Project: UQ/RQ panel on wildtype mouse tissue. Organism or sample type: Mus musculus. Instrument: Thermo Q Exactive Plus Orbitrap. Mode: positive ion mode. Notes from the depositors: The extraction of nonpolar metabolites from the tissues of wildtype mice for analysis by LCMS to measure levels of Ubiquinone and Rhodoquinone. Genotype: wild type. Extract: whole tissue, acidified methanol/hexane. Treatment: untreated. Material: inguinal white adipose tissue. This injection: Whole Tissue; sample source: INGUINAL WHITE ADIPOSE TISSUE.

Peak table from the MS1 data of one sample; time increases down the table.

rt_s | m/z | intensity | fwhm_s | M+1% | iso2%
566 | 662.7 | 1.0e4 | 1 | - | -
566 | 900.7 | 1.7e4 | 17 | - | -
567 | 610.6 | 2.6e4 | 4 | - | -
567 | 657.5 | 2.1e4 | 1 | - | -
567 | 656.5 | 1.2e4 | 3 | - | -
567 | 697.6 | 1.2e4 | 5 | - | -
567 | 766.5 | 2.0e4 | 7 | - | -
567 | 638.6 | 1.6e4 | 4 | - | -
567 | 743.5 | 1.3e4 | 2 | - | -
567 | 700.5 | 1.0e4 | 2 | - | -
567 | 662.6 | 8.8e3 | 3 | - | -
567 | 628.5 | 2.3e4 | 4 | - | -
567 | 877.7 | 2.3e4 | 3 | - | -
567 | 981.7 | 9.9e3 | 1 | - | -
567 | 857.7 | 3.6e4 | 1 | 80 | -
567 | 668.6 | 2.4e4 | 2 | - | -
567 | 874.8 | 1.5e4 | 1 | - | -
567 | 764.6 | 9.7e3 | 1 | - | -
568 | 629.5 | 2.7e4 | 2 | - | -
568 | 757.6 | 2.6e4 | 10 | - | -
568 | 641.4 | 2.4e4 | 3 | - | -
568 | 601.5 | 2.4e4 | 2 | 41 | -
568 | 683.4 | 2.1e4 | 36 | 43 | -
568 | 771.6 | 1.9e4 | 1 | - | -
568 | 743.5 | 1.6e4 | 1 | - | -
568 | 815.6 | 1.5e4 | 2 | - | -
568 | 674.5 | 1.4e4 | 5 | - | -
568 | 729.5 | 1.4e4 | 3 | - | -
568 | 611.6 | 9.5e3 | 1 | - | -
568 | 662.7 | 9.1e3 | 1 | - | -
568 | 698.8 | 8.9e3 | 2 | - | -
568 | 706.5 | 8.8e3 | 21 | - | -
568 | 943.7 | 3.7e4 | 1 | - | -
568 | 842.7 | 3.0e4 | 53 | - | -
568 | 649.5 | 2.9e4 | 29 | - | -
568 | 731.5 | 2.1e4 | 15 | - | -
568 | 829.6 | 1.8e4 | 2 | - | -
568 | 807.6 | 1.7e4 | 1 | - | -
568 | 659.5 | 1.7e4 | 7 | - | -
568 | 817.6 | 1.6e4 | 3 | - | -
